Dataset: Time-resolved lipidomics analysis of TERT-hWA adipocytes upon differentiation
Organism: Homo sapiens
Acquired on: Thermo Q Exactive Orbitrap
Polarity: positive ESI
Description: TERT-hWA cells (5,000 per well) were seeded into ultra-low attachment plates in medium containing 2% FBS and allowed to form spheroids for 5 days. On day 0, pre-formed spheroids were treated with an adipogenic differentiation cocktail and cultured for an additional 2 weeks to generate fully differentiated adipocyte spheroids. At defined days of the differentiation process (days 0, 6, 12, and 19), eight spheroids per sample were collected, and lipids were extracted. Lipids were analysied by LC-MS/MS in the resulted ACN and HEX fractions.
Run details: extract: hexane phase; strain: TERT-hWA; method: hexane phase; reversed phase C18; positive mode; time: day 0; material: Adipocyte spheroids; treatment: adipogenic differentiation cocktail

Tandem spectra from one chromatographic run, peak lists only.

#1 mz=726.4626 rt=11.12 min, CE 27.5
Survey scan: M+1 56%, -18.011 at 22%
# ++++, above 60% of base peak
685.436
# ++, 5-25%
97.009, 226.951, 90.977, 216.922, 158.964
# +, below 5%
453.932, 148.868, 184.082, 377.236, 345.355, 218.920, 532.479, 70.893

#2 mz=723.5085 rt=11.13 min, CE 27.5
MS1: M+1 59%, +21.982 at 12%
# ++++, above 60% of base peak
60.082, 60.057
# +++, 25-60%
61.077, 97.006, 496.269, 551.329
# ++, 5-25%
552.332, 662.465, 59.061, 495.267, 677.476, 158.964, 684.352, 542.637

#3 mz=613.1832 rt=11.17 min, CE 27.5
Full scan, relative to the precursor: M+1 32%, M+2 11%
# ++++, above 60% of base peak
65.996
# +++, 25-60%
91.058, 356.072, 239.096, 358.069, 357.068
# ++, 5-25%
355.071, 73.048, 97.009, 299.063, 97.006, 158.965, 167.056, 90.977

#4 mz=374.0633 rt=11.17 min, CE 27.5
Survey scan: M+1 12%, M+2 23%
# ++++, above 60% of base peak
98.985
# +++, 25-60%
97.009, 97.006, 174.992, 213.185, 164.920, 176.990, 363.916, 157.979, 87.879, 87.876, 67.050
# ++, 5-25%
203.138

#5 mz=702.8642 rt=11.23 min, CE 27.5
# ++++, above 60% of base peak
226.952
# ++, 5-25%
158.964, 90.977, 362.928, 97.007, 89.060, 133.086
# +, below 5%
582.740, 548.560, 294.939, 530.618, 71.083, 519.738, 393.775

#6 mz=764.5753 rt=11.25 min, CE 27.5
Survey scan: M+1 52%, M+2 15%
# ++++, above 60% of base peak
102.128
# ++, 5-25%
60.082
# +, below 5%
101.108, 90.977, 97.006

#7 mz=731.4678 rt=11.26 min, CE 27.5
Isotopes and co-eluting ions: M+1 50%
# ++++, above 60% of base peak
675.406, 731.468
# ++, 5-25%
619.343, 226.952, 97.007
# +, below 5%
158.965, 75.045, 675.465, 75.043, 69.046, 325.181, 128.954, 90.977, 506.047

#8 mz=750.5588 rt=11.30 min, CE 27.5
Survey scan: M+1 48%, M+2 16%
# ++++, above 60% of base peak
88.113
# ++, 5-25%
216.923, 226.952, 97.007
# +, below 5%
90.977, 352.898, 88.076, 158.964, 88.088, 342.869, 80.949, 87.092, 495.266, 252.283

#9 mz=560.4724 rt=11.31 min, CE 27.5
# ++++, above 60% of base peak
102.128, 97.009, 97.006

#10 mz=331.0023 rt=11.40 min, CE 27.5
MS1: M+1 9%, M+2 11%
# ++++, above 60% of base peak
98.985
# +++, 25-60%
159.042
# ++, 5-25%
176.990, 174.993, 97.007, 80.949
# +, below 5%
100.989, 116.995, 215.084, 140.011, 216.087, 204.913, 237.047, 252.998

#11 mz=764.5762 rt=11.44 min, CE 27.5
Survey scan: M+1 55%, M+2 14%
# ++++, above 60% of base peak
102.128
# ++, 5-25%
65.932
# +, below 5%
60.082, 500.397, 101.108, 97.007, 90.977, 288.923, 65.931, 482.385

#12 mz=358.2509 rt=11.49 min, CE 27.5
# ++++, above 60% of base peak
164.921, 91.055, 222.879
# +++, 25-60%
149.023, 97.007, 215.084
# ++, 5-25%
232.909, 96.922, 159.021, 209.081, 102.128, 275.140, 87.045, 166.196

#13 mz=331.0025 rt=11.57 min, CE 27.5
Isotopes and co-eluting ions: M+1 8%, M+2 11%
# ++++, above 60% of base peak
98.985
# ++, 5-25%
159.042, 176.989, 174.992
# +, below 5%
80.949, 97.007, 100.989, 237.046, 275.141, 204.914, 116.995, 156.956, 159.021, 221.243

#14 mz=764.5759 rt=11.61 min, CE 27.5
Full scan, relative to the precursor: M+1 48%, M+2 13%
# ++++, above 60% of base peak
102.128
# ++, 5-25%
65.933
# +, below 5%
60.082, 101.108, 97.008, 500.395, 158.964, 226.952, 65.931, 90.977, 288.923

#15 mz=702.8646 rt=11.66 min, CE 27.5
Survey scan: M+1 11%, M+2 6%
# ++++, above 60% of base peak
226.952
# ++, 5-25%
158.964, 66.073, 90.977, 89.060, 133.086, 97.007, 362.927
# +, below 5%
66.071, 149.118, 97.009, 294.940, 120.022, 123.998

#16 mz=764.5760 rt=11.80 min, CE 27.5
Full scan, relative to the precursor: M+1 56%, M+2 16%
# ++++, above 60% of base peak
102.128
# +, below 5%
101.108, 60.082, 97.007, 90.977, 288.923, 158.964, 226.951, 661.584, 382.934, 288.765, 114.879, 154.201, 561.089

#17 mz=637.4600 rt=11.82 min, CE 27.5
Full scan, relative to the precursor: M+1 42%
# ++++, above 60% of base peak
637.460
# +, below 5%
97.009, 525.181, 452.455, 418.208, 148.827, 172.001, 383.813, 172.892, 266.762, 171.156, 128.139, 51.980

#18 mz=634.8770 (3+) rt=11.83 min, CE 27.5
# ++++, above 60% of base peak
226.952
# +++, 25-60%
259.133
# ++, 5-25%
315.196, 158.964, 362.927
# +, below 5%
336.168, 529.426, 294.940, 280.105, 337.171, 585.491, 279.102, 430.915, 335.166

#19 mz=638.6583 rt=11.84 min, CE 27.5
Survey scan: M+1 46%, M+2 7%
# ++++, above 60% of base peak
102.128
# +, below 5%
60.082, 97.009, 70.940, 97.005

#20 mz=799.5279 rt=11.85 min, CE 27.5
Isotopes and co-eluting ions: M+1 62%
# ++++, above 60% of base peak
799.528
# ++, 5-25%
66.073, 447.288, 374.223, 391.226, 90.977, 226.952
# +, below 5%
97.009, 66.071, 97.006, 158.965, 764.902, 467.152, 593.525

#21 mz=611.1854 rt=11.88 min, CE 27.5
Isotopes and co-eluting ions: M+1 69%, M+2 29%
# ++++, above 60% of base peak
74.097, 356.072, 239.096, 355.071
# +++, 25-60%
91.058, 299.063, 240.097, 97.007
# ++, 5-25%
300.062, 285.011, 416.129, 282.280, 286.010, 133.104

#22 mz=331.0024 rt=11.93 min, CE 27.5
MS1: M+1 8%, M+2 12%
# ++++, above 60% of base peak
98.985
# +++, 25-60%
159.042
# ++, 5-25%
176.990, 174.993
# +, below 5%
80.949, 97.007, 237.047, 159.021, 116.995, 100.989, 204.914, 215.084, 178.902, 161.046

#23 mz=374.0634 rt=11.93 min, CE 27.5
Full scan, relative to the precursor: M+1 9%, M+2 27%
# ++++, above 60% of base peak
66.011
# +++, 25-60%
98.985, 97.007
# ++, 5-25%
174.992, 237.750, 55.949, 192.871, 331.228, 78.078, 172.986, 155.880, 137.063

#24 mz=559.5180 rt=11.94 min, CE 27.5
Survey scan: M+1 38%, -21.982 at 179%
# ++++, above 60% of base peak
559.519
# +, below 5%
559.610, 559.429, 559.447

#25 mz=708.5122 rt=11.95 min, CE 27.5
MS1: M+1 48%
# ++++, above 60% of base peak
495.267, 551.330
# +++, 25-60%
607.392
# ++, 5-25%
663.455, 611.388, 439.205, 555.324, 300.896, 667.450
# +, below 5%
55.030, 97.009, 232.909, 57.071, 368.883

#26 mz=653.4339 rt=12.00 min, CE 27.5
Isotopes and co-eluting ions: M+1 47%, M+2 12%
# ++++, above 60% of base peak
66.047, 653.436
# ++, 5-25%
97.008, 226.952, 90.977, 66.045, 216.923, 116.144, 384.113, 597.385, 59.033, 150.876, 131.088, 68.924

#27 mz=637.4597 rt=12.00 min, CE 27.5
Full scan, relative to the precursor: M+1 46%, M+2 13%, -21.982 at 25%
# ++++, above 60% of base peak
637.460
# +, below 5%
97.008, 622.432, 581.244, 525.181, 205.072, 588.651, 98.023, 281.688, 106.034

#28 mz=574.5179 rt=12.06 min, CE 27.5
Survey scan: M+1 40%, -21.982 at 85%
# ++++, above 60% of base peak
574.518
# +, below 5%
97.006, 97.009, 128.954, 369.353, 255.232, 283.263, 259.270, 459.437, 103.899, 62.018, 160.857

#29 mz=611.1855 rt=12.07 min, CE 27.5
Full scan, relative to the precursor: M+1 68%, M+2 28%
# ++++, above 60% of base peak
356.071, 91.058, 355.071, 74.097
# +++, 25-60%
239.095, 240.096, 299.062, 285.010, 167.056, 286.011, 300.062, 133.105
# ++, 5-25%
416.128, 97.006

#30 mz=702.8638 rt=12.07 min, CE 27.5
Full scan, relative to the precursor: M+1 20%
# ++++, above 60% of base peak
226.952
# ++, 5-25%
158.964, 90.977, 89.060
# +, below 5%
133.086, 97.006, 362.926, 177.113, 558.578, 264.929, 534.452, 681.279, 229.765, 463.998

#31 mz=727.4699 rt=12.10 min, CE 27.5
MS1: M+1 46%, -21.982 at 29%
# ++++, above 60% of base peak
727.471
# +, below 5%
97.007, 90.977, 226.952, 712.444

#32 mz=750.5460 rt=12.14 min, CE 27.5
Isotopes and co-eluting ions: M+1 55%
# ++++, above 60% of base peak
481.239, 88.113
# +++, 25-60%
537.301, 216.923
# ++, 5-25%
425.175, 226.952, 97.008, 593.362, 57.071, 90.977, 158.964
# +, below 5%
352.899, 88.088, 80.949

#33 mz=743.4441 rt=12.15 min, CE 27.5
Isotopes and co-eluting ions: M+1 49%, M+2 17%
# ++++, above 60% of base peak
743.444
# ++, 5-25%
97.006, 216.924, 97.009, 384.746, 435.318, 504.823, 566.744, 336.825, 429.398, 305.866, 53.932, 71.103, 184.116

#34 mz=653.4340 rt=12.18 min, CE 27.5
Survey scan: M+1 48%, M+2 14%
# ++++, above 60% of base peak
66.065
# +++, 25-60%
66.063, 97.009, 653.434
# ++, 5-25%
226.952, 97.006, 648.149, 528.534, 56.053, 90.977, 200.778

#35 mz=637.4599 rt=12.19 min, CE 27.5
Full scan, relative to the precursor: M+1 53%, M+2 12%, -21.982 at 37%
# ++++, above 60% of base peak
637.461
# ++, 5-25%
66.076, 97.006, 66.074
# +, below 5%
97.009, 525.183, 290.867, 455.454, 66.947, 226.952, 81.109, 60.052

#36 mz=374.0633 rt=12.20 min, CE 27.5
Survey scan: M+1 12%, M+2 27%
# ++++, above 60% of base peak
66.000
# +++, 25-60%
98.985, 97.006
# ++, 5-25%
213.186, 111.081, 174.992, 186.874, 256.137, 84.026, 239.940, 77.873, 112.089, 128.947

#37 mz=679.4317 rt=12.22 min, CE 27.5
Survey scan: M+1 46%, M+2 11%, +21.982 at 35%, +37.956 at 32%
# ++++, above 60% of base peak
511.244
# +++, 25-60%
455.181
# +, below 5%
399.120, 567.305, 57.071

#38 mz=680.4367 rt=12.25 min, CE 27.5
# ++++, above 60% of base peak
512.247, 495.267
# +++, 25-60%
551.330, 511.244, 607.392
# ++, 5-25%
456.185, 455.181, 439.204, 97.007, 611.388, 555.326, 399.118
# +, below 5%
57.071, 663.453

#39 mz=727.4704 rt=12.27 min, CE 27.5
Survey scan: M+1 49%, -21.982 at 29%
# ++++, above 60% of base peak
727.471
# +, below 5%
97.007, 712.443

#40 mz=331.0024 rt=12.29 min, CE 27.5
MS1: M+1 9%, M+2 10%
# ++++, above 60% of base peak
98.985
# +++, 25-60%
159.042
# ++, 5-25%
176.990, 97.007, 174.993
# +, below 5%
80.949, 237.047, 116.995, 100.989, 229.086, 159.021, 252.998, 204.914, 160.046

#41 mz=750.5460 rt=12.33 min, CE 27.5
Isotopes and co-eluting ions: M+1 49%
# ++++, above 60% of base peak
88.113
# +++, 25-60%
216.923, 226.952, 481.238
# ++, 5-25%
537.301, 97.006, 158.965, 342.869, 97.009, 88.088, 593.362, 352.899, 88.076, 425.175

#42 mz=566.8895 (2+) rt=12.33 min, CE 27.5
# ++++, above 60% of base peak
226.952
# ++, 5-25%
158.964, 511.245, 90.977, 455.181
# +, below 5%
399.118, 362.926, 97.008, 294.941

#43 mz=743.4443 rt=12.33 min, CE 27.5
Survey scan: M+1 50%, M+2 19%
# ++++, above 60% of base peak
97.007
# +++, 25-60%
359.029, 743.441, 355.070, 158.964, 90.977, 229.184
# ++, 5-25%
554.975, 80.948, 226.952, 331.823, 727.423, 496.092, 170.840

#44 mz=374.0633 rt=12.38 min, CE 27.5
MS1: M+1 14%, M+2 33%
# ++++, above 60% of base peak
97.007
# +++, 25-60%
98.985, 252.998
# ++, 5-25%
229.008, 319.907, 303.701, 102.128, 173.984, 65.008, 314.973, 289.933, 205.224

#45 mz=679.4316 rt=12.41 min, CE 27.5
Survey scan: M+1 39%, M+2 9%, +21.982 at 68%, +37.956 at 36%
# ++++, above 60% of base peak
511.244
# +++, 25-60%
455.181
# ++, 5-25%
399.118
# +, below 5%
623.307, 511.284, 567.308, 97.006, 216.923, 511.205, 90.977, 97.009, 128.954, 610.557, 511.273

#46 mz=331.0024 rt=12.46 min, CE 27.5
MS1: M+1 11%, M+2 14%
# ++++, above 60% of base peak
98.985
# +++, 25-60%
159.042
# ++, 5-25%
176.990, 174.992
# +, below 5%
97.007, 80.949, 116.995, 100.989, 204.914, 215.085, 216.087, 159.021, 276.145, 235.050

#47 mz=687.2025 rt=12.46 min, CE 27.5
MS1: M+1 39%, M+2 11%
# ++++, above 60% of base peak
360.029, 361.027, 91.058, 97.006, 362.025
# +++, 25-60%
239.095, 167.056, 420.087, 241.092, 225.043, 73.048, 358.067, 209.102, 356.071

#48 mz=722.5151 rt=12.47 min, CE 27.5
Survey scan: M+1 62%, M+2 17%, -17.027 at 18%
# ++++, above 60% of base peak
481.238
# +++, 25-60%
537.301
# ++, 5-25%
425.175, 57.071, 264.928, 97.007, 60.056, 593.362, 60.082, 90.977, 59.061, 226.952, 216.923
# +, below 5%
423.394

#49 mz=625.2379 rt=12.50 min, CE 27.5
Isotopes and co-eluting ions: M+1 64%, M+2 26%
# ++++, above 60% of base peak
239.095, 225.043
# +++, 25-60%
240.096, 226.952, 216.923, 167.056, 299.062
# ++, 5-25%
226.043, 300.063, 158.965, 295.104, 221.085, 90.977, 91.058

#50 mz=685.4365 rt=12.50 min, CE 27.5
# ++++, above 60% of base peak
685.437
# ++, 5-25%
359.029, 360.029, 91.058, 239.096, 167.056, 355.071, 356.071, 225.043, 73.048, 133.105, 299.063, 285.010
# +, below 5%
420.087

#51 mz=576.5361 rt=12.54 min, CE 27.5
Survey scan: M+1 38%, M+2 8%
# ++++, above 60% of base peak
97.006
# +++, 25-60%
97.009, 531.554, 195.123, 160.182, 86.934, 89.061, 70.065, 56.080, 128.954, 115.989
# ++, 5-25%
106.947

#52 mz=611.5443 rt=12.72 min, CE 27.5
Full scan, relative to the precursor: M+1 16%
# ++++, above 60% of base peak
611.544
# ++, 5-25%
239.096, 91.058, 356.072, 355.070
# +, below 5%
285.010, 97.008, 67.949, 133.105, 73.048, 240.098, 286.011, 299.062, 416.131

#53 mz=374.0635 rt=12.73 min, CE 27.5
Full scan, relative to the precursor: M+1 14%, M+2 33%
# ++++, above 60% of base peak
66.075
# +++, 25-60%
97.008, 98.985
# ++, 5-25%
213.185, 174.993, 252.997, 257.084, 153.870, 262.150, 301.803, 91.935, 119.863, 260.301, 233.247

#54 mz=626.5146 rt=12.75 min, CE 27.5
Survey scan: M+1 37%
# ++++, above 60% of base peak
239.095, 225.043
# +++, 25-60%
226.952, 241.092, 240.095, 218.920, 167.056, 299.062, 227.040
# ++, 5-25%
91.058, 301.059, 226.043, 221.085, 281.143

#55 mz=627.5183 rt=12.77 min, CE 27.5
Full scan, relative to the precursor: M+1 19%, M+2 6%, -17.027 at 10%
# ++++, above 60% of base peak
97.007, 239.096, 225.043, 240.096, 241.092
# +++, 25-60%
167.056, 91.058, 299.062, 227.040, 301.060, 229.810, 297.101, 226.044
# ++, 5-25%
209.104

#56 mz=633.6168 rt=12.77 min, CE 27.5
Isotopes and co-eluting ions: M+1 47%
# ++++, above 60% of base peak
97.007
# ++, 5-25%
283.206, 112.122, 596.345, 218.921, 383.976, 433.397, 392.351, 325.955, 341.663, 208.944, 79.029, 285.987

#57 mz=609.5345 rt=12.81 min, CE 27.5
# ++++, above 60% of base peak
609.535
# ++, 5-25%
97.007, 355.071, 239.096
# +, below 5%
282.279, 345.328, 415.131, 225.043, 285.011, 105.070, 209.102, 357.007, 344.975, 495.333

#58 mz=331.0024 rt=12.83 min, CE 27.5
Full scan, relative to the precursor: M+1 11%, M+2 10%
# ++++, above 60% of base peak
98.985
# +++, 25-60%
159.042
# ++, 5-25%
176.990, 174.993
# +, below 5%
80.949, 97.008, 215.084, 100.989, 159.021, 116.995, 237.047, 216.086, 164.921, 57.071

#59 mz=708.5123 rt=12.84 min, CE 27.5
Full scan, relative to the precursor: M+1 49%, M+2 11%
# ++++, above 60% of base peak
495.267, 551.329
# +++, 25-60%
607.392
# ++, 5-25%
300.896, 439.205, 663.456, 555.326, 667.450, 611.387, 232.897
# +, below 5%
55.030, 368.884, 97.009, 242.926

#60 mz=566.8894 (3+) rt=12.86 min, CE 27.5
# ++++, above 60% of base peak
226.952
# +++, 25-60%
264.269
# ++, 5-25%
158.964, 282.280
# +, below 5%
252.269, 362.928, 265.272, 294.940, 548.542, 284.295

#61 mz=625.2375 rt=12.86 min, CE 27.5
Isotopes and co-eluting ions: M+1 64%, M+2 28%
# ++++, above 60% of base peak
226.952, 239.095, 216.923
# +++, 25-60%
225.043, 240.095, 158.964, 90.977, 299.062
# ++, 5-25%
167.056, 226.043, 300.063, 295.104, 80.949, 91.058

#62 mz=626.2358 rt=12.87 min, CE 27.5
# ++++, above 60% of base peak
239.095, 225.044
# +++, 25-60%
299.062, 226.952, 167.056, 241.092, 91.058, 218.920, 227.040, 240.096
# ++, 5-25%
97.007, 158.964, 281.142, 355.071

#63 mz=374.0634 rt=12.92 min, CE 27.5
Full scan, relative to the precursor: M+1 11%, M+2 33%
# ++++, above 60% of base peak
97.008, 98.985, 174.993, 213.186
# +++, 25-60%
88.113, 176.990, 261.303, 117.101, 162.951, 237.280, 221.773

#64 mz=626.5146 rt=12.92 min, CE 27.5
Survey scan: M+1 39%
# ++++, above 60% of base peak
239.095, 226.952, 225.043
# +++, 25-60%
218.920, 167.056, 299.062, 91.058, 241.092, 158.964, 240.097
# ++, 5-25%
295.104, 355.071, 227.041, 90.977

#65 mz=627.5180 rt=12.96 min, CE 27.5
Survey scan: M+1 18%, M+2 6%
# ++++, above 60% of base peak
239.095, 97.008
# +++, 25-60%
91.058, 241.092, 225.043, 240.096, 299.062, 355.070, 226.044, 223.064, 300.063, 227.040, 226.952, 356.072

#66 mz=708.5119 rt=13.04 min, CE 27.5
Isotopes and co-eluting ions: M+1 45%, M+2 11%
# ++++, above 60% of base peak
551.329, 495.267
# +++, 25-60%
607.392
# ++, 5-25%
300.896, 663.453, 439.204, 611.386, 97.006, 555.323, 232.908, 368.883, 667.451, 232.898
# +, below 5%
226.952

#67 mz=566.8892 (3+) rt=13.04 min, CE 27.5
# ++++, above 60% of base peak
226.952
# ++, 5-25%
158.964, 264.269
# +, below 5%
362.927, 294.940, 282.280, 252.269, 548.541, 430.917

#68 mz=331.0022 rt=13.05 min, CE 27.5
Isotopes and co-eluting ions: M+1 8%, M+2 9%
# ++++, above 60% of base peak
98.985
# +++, 25-60%
159.042
# ++, 5-25%
176.989, 174.992, 97.008
# +, below 5%
80.949, 215.083, 100.989, 237.047, 159.021, 97.005, 164.921, 141.031, 116.995

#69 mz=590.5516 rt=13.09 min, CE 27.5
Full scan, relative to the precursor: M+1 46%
# ++++, above 60% of base peak
60.082
# ++, 5-25%
97.008, 363.172, 419.236, 97.005, 59.061
# +, below 5%
489.278, 360.697, 546.419, 400.354, 294.040, 72.101, 172.963, 365.700

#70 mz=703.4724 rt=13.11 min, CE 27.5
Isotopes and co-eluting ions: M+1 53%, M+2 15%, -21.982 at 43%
# ++++, above 60% of base peak
295.170
# +++, 25-60%
239.107, 57.071, 311.165, 255.102
# ++, 5-25%
479.222, 535.286, 367.228, 226.952, 296.178, 351.233, 423.160, 591.350
# +, below 5%
158.964

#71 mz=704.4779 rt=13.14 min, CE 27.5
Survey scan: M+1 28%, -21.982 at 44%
# ++++, above 60% of base peak
295.170, 296.173, 239.107
# +++, 25-60%
57.071, 311.165, 536.289, 480.226, 255.102, 240.110
# ++, 5-25%
312.168, 256.105, 368.231, 424.164, 479.222

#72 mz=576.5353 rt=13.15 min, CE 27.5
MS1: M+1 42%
# ++++, above 60% of base peak
97.007
# +++, 25-60%
149.060
# ++, 5-25%
340.712, 421.896, 203.924, 124.108, 55.891, 185.220

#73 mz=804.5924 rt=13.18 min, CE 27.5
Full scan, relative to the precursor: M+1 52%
# ++++, above 60% of base peak
407.295, 351.232, 295.170
# +++, 25-60%
352.240, 57.071
# ++, 5-25%
239.107, 226.952, 349.253, 97.008, 337.216, 535.286, 90.977, 591.349, 158.965

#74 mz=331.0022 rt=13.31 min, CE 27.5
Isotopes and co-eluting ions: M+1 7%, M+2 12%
# ++++, above 60% of base peak
98.985
# +++, 25-60%
159.042
# ++, 5-25%
65.934, 176.990, 174.993, 80.949
# +, below 5%
97.007, 116.995, 100.989, 65.932, 275.142, 216.087, 83.917, 237.048

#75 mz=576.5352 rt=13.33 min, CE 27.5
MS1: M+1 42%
# ++++, above 60% of base peak
97.008
# ++, 5-25%
236.904, 435.689, 545.991, 442.905, 251.752, 562.821, 271.160, 80.984, 408.233, 210.266, 185.797, 183.803, 121.033

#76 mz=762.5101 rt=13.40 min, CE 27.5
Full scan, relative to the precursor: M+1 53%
# ++++, above 60% of base peak
365.212, 226.952
# +++, 25-60%
301.059, 661.391, 299.062, 218.920, 91.058, 167.056
# ++, 5-25%
605.327, 300.062, 239.096, 359.029, 361.027, 97.007

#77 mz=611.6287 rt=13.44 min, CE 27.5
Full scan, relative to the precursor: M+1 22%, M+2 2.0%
# ++++, above 60% of base peak
282.280, 283.283, 310.311, 311.314
# +++, 25-60%
327.337, 299.306, 300.310, 328.341, 281.296, 566.572, 309.327, 282.299, 310.330
# ++, 5-25%
355.070

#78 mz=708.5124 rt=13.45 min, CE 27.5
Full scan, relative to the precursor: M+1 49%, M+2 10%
# ++++, above 60% of base peak
495.267, 551.330
# +++, 25-60%
607.393
# ++, 5-25%
97.007, 300.896, 663.454, 555.324, 667.448, 368.884, 232.897, 611.386, 439.204, 232.908, 242.926

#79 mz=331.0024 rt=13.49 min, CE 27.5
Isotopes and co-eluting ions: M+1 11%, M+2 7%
# ++++, above 60% of base peak
98.985
# +++, 25-60%
159.042
# ++, 5-25%
176.990, 174.993
# +, below 5%
80.949, 97.006, 116.995, 237.047, 97.009, 216.087, 159.021, 229.118, 178.902, 102.049

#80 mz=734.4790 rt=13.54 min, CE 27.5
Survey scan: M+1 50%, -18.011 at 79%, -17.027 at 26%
# ++++, above 60% of base peak
365.212
# +++, 25-60%
97.008, 661.392
# ++, 5-25%
309.149, 366.220, 321.221, 605.328, 229.010, 633.395, 226.952, 337.216, 57.071, 549.265, 90.977

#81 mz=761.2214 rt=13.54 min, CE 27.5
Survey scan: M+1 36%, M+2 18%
# ++++, above 60% of base peak
226.952, 216.923
# +++, 25-60%
66.012, 299.062, 300.063, 158.964
# ++, 5-25%
90.977, 91.058, 301.059, 361.026, 167.056, 360.029, 239.095, 97.007

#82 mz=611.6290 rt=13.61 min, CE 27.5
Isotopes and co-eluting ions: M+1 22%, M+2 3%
# ++++, above 60% of base peak
283.283, 310.311, 311.314, 282.280, 299.306
# +++, 25-60%
300.310, 328.341, 327.337, 566.571, 309.327, 281.296, 310.330, 355.070, 282.298

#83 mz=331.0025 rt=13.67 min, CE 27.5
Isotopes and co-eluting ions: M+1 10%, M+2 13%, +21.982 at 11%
# ++++, above 60% of base peak
98.985
# +++, 25-60%
159.042
# ++, 5-25%
176.990, 174.992, 80.949
# +, below 5%
97.007, 116.995, 100.989, 237.047, 159.021, 178.902, 235.049, 215.083, 216.087

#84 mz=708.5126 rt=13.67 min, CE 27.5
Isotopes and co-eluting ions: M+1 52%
# ++++, above 60% of base peak
495.267, 551.330
# +++, 25-60%
607.392, 300.896
# ++, 5-25%
663.454, 232.897, 439.203, 611.386, 232.908, 555.324, 368.884, 97.006, 242.926
# +, below 5%
90.977

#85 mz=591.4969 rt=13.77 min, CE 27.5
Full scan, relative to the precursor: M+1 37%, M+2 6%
# ++++, above 60% of base peak
591.497
# ++, 5-25%
97.007, 310.311, 363.172, 308.295, 420.238, 467.180, 578.881, 420.898, 174.796, 212.240
# +, below 5%
485.204, 111.047, 246.020

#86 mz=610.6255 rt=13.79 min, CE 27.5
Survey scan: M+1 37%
# ++++, above 60% of base peak
282.280, 310.311, 299.306
# +++, 25-60%
327.337, 281.296, 355.071, 309.327, 91.058, 239.095, 565.568, 66.067
# ++, 5-25%
299.062, 285.010, 356.071

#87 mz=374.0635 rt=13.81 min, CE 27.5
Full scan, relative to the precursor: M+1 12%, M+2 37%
# ++++, above 60% of base peak
98.985, 213.185, 97.006
# +++, 25-60%
102.128, 339.118, 190.000, 195.033, 112.950, 174.993, 159.042, 238.730, 149.840, 225.973

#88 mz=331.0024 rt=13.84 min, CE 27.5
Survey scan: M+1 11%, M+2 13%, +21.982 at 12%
# ++++, above 60% of base peak
98.985
# ++, 5-25%
159.042, 176.990, 174.993
# +, below 5%
80.949, 237.047, 97.008, 100.989, 216.087, 235.050, 159.021, 275.142, 178.902, 116.995

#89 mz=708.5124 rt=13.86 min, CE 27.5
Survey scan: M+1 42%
# ++++, above 60% of base peak
495.267, 551.330
# +++, 25-60%
607.392
# ++, 5-25%
300.895, 97.006, 368.883, 611.386, 663.455, 232.897, 439.204, 97.009, 232.908, 667.447, 226.952

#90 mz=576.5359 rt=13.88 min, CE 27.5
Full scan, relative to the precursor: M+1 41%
# ++++, above 60% of base peak
66.035
# +++, 25-60%
66.033, 97.009
# ++, 5-25%
495.363, 516.144, 459.444, 158.964, 400.751, 465.965, 522.026, 496.789, 560.401, 128.090, 58.898

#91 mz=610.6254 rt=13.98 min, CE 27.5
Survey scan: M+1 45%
# ++++, above 60% of base peak
282.280, 310.311, 355.070, 327.337
# +++, 25-60%
299.306, 309.327, 91.058, 281.296, 239.095, 285.010
# ++, 5-25%
299.063, 356.072, 565.568, 418.995
